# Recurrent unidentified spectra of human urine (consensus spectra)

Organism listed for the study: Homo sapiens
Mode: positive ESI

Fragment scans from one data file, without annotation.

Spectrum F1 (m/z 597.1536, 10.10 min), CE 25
ProductMz,RA
218.040,778
219.044,27
226.066,40
310.175,59
394.073,875
395.077,56
402.099,999
403.102,57
597.152,72

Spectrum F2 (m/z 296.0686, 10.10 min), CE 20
ProductMz,RA
71.997,26
208.014,178
231.916,25
232.929,45
244.887,29
252.040,255
272.866,39
272.881,45
289.857,26
296.067,999

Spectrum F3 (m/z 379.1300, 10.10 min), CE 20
ProductMz,RA
199.021,8
201.123,16
202.127,11
203.031,14
203.068,44
203.081,10
203.117,19
204.065,11
277.096,53
379.131,999

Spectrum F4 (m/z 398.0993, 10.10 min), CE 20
ProductMz,RA
189.044,7
207.054,8
296.067,32
310.082,6
340.094,41
354.109,24
398.099,999

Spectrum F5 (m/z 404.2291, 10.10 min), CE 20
ProductMz,RA
82.038,14
178.226,21
193.086,42
214.918,20
232.928,45
275.025,22
293.036,13
309.134,39
314.059,18
404.228,999

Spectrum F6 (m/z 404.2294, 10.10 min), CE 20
ProductMz,RA
193.086,42
225.112,16
232.928,33
250.940,17
275.024,15
291.123,14
293.035,19
309.135,51
332.070,17
404.229,999

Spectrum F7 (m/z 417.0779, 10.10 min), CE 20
ProductMz,RA
82.059,32
221.003,126
241.045,999
241.106,120
292.358,29
334.051,42
336.096,146
337.105,31
389.035,48
417.082,43

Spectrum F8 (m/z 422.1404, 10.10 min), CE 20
ProductMz,RA
193.123,115
211.133,240
241.065,197
246.113,90
283.108,216
290.060,53
301.119,999
318.059,102
361.123,56
422.140,309

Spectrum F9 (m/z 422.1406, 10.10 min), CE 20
ProductMz,RA
193.123,81
211.133,103
241.064,128
246.074,43
246.113,87
247.095,50
283.108,153
301.119,999
318.058,89
422.141,236

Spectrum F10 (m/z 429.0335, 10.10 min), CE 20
ProductMz,RA
253.002,102
253.107,67
254.009,404
271.012,999
281.008,104
313.022,208
325.023,193
341.018,220
371.027,87
429.035,71

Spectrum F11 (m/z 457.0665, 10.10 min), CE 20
ProductMz,RA
178.229,157
253.038,332
271.049,190
281.032,144
295.049,999
313.060,240
323.043,205
351.039,539
369.049,119
411.060,175

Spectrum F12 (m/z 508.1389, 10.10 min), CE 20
ProductMz,RA
178.215,28
286.141,21
314.074,31
314.096,999
314.118,33
320.996,22
332.107,88
467.098,33
485.106,23
508.138,417

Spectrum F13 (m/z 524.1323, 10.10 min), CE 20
ProductMz,RA
135.169,22
212.200,23
321.106,28
347.963,21
348.101,338
524.133,999

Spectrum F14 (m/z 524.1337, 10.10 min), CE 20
ProductMz,RA
58.060,36
61.053,36
111.949,36
127.960,40
281.318,38
289.748,37
348.102,348
431.736,34
504.034,41
524.133,999

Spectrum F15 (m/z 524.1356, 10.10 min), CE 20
ProductMz,RA
165.029,29
178.227,45
223.018,32
235.960,29
270.818,31
347.963,29
348.101,370
403.129,31
464.106,28
524.133,999

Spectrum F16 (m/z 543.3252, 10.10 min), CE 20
ProductMz,RA
104.056,20
136.134,14
146.027,23
272.991,23
347.281,19
396.281,13
474.164,24
502.882,23
504.977,22
543.326,999

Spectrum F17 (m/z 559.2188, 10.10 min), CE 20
ProductMz,RA
177.054,40
178.214,62
255.174,612
283.169,246
301.180,999
319.191,137
349.185,44
365.178,157
375.070,40
559.225,43

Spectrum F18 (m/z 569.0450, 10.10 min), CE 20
ProductMz,RA
104.936,48
135.880,50
312.385,53
323.920,54
337.105,198
344.978,47
368.069,501
435.788,48
448.026,258
489.088,999

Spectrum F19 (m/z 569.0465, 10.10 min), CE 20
ProductMz,RA
226.268,62
260.015,58
322.667,58
334.201,63
337.104,155
368.068,477
448.024,286
477.844,58
489.089,999
551.965,58

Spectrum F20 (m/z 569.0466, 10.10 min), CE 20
ProductMz,RA
72.916,31
256.198,29
337.105,132
368.069,403
417.063,34
433.191,30
448.025,233
489.088,999
502.324,30
554.438,30

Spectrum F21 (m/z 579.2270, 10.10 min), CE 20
ProductMz,RA
244.130,125
308.109,89
336.106,119
365.149,156
410.153,152
421.122,131
438.150,95
551.232,264
561.215,78
579.227,999

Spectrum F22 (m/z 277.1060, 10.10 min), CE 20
ProductMz,RA
145.017,15
163.028,76
189.044,125
207.054,153
231.175,29
233.070,433
235.169,129
251.081,113
259.115,54
277.105,999

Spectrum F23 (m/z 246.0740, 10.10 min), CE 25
ProductMz,RA
81.070,39
84.960,33
119.973,59
144.992,35
163.003,35
168.102,57
181.974,62
228.102,32
228.123,74
246.074,999

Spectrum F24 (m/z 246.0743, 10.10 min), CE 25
ProductMz,RA
119.973,274
137.984,82
163.963,204
168.103,75
178.228,136
181.974,258
200.108,92
228.103,96
228.124,160
246.075,999

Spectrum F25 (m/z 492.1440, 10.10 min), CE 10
ProductMz,RA
316.112,12
492.144,999

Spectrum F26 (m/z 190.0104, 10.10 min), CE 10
ProductMz,RA
114.038,999
119.053,95
142.018,447
149.024,78
160.029,535
166.981,135
167.003,83
178.011,80
178.036,787
185.012,70

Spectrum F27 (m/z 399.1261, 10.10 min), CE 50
ProductMz,RA
56.964,244
70.065,215
116.997,310
131.001,241
196.954,216
218.012,195
223.048,233
234.007,794
236.023,406
252.018,999

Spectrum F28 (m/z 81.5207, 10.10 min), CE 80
ProductMz,RA
56.965,67
63.942,999
64.942,44

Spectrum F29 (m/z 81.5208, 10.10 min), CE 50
ProductMz,RA
53.039,34
54.034,32
56.965,192
63.942,999
64.942,38
67.042,49

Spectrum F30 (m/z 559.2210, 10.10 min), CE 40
ProductMz,RA
81.070,118
159.117,94
178.226,53
195.117,48
209.131,52
237.164,293
255.174,999
265.158,80
283.170,257
301.179,107

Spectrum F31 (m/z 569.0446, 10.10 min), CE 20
ProductMz,RA
337.103,147
368.068,492
448.025,227
489.088,999

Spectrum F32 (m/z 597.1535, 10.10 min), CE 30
ProductMz,RA
213.121,35
218.040,999
219.043,29
226.066,86
244.077,44
310.174,47
394.073,375
395.077,27
402.099,603
403.102,37

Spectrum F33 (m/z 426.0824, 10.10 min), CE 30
ProductMz,RA
187.003,108
226.038,190
236.023,106
250.038,354
268.049,128
278.033,999
296.044,383
304.048,134
306.029,290
324.039,199

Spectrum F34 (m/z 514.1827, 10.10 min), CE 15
ProductMz,RA
338.150,370
514.182,999

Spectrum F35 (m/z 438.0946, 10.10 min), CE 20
ProductMz,RA
262.108,40
262.144,16
276.042,652
438.095,999

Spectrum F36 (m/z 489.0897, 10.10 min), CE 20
ProductMz,RA
254.093,168
313.095,25
337.104,521
368.068,999
429.033,36
443.086,33
489.088,534

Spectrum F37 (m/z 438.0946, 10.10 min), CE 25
ProductMz,RA
262.107,48
276.042,999
438.095,478

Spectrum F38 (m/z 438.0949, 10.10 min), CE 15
ProductMz,RA
262.069,11
262.108,26
276.041,131
438.094,999

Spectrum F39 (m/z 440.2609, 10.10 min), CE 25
ProductMz,RA
114.066,999

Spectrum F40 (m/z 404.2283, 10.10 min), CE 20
ProductMz,RA
183.102,7
193.086,19
207.102,7
225.112,11
291.123,9
309.134,52
314.058,29
327.144,10
332.069,12
404.228,999

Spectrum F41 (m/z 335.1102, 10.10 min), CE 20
ProductMz,RA
142.122,6
149.023,25
152.031,9
190.122,12
206.024,19
214.917,9
232.928,16
252.017,6
274.039,25
335.110,999

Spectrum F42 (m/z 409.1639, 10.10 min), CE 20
ProductMz,RA
191.036,24
233.078,107
261.090,26
279.100,999
280.104,77
391.153,274
392.156,34

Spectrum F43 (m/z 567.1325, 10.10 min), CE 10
ProductMz,RA
391.100,999
567.133,821

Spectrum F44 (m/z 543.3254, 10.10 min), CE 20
ProductMz,RA
175.119,22
178.227,5
543.325,999

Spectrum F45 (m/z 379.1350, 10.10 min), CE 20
ProductMz,RA
277.096,47
321.122,6
379.132,999

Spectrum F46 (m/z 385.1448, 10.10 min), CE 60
ProductMz,RA
62.982,855
107.008,771
131.008,525
151.034,686
165.050,373
195.061,480
229.105,392
273.131,449
317.157,999
385.145,763

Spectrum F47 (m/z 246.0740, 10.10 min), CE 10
ProductMz,RA
125.096,8
163.963,6
181.973,11
205.025,7
228.102,6
228.124,13
229.106,8
246.074,999

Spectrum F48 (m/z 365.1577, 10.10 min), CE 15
ProductMz,RA
189.053,5
365.157,999

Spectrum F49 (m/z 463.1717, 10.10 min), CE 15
ProductMz,RA
182.097,999
287.139,140
403.128,26
463.171,188

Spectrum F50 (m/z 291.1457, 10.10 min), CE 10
ProductMz,RA
291.146,999

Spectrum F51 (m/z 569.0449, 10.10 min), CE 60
ProductMz,RA
135.055,82
224.082,77
227.081,66
239.105,101
252.077,165
254.093,999
268.108,247
308.101,388
336.096,534
368.068,134

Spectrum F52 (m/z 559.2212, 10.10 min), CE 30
ProductMz,RA
81.070,70
85.028,26
237.164,112
255.174,999
265.158,38
283.169,396
301.180,382
365.179,24

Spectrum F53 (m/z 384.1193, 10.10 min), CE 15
ProductMz,RA
191.070,13
208.097,22
296.068,10
304.012,8
340.092,11
343.107,16
384.120,999

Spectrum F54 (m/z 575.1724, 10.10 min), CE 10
ProductMz,RA
186.074,51
196.058,58
204.084,999
205.088,35
372.092,27
380.117,541
381.121,40
575.172,61

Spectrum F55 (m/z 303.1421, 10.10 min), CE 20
ProductMz,RA
130.065,7
243.134,6
257.227,9
280.049,6
303.142,999

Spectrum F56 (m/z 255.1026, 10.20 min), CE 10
ProductMz,RA
130.050,20
194.996,27
213.967,19
227.118,14
232.928,11
237.112,11
237.124,11
237.149,24
238.107,12
255.101,999

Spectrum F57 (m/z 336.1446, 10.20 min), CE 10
ProductMz,RA
128.095,8
168.102,31
186.113,18
200.906,12
295.026,81
295.060,41
312.989,14
313.036,20
313.071,19
336.145,999

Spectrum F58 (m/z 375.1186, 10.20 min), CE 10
ProductMz,RA
126.951,63
178.180,62
182.970,55
199.087,999
209.129,55
227.815,61
262.814,63
351.826,78
357.120,63
375.120,998

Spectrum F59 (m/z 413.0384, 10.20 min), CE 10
ProductMz,RA
79.051,13
178.225,19
237.075,24
237.111,18
239.986,13
275.019,15
286.099,13
395.027,62
395.067,20
413.038,999

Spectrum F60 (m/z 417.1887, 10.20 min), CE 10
ProductMz,RA
114.066,999
178.226,37
304.129,314
313.089,26
342.076,271
355.061,28
358.048,34
360.086,71
374.090,25
417.190,67
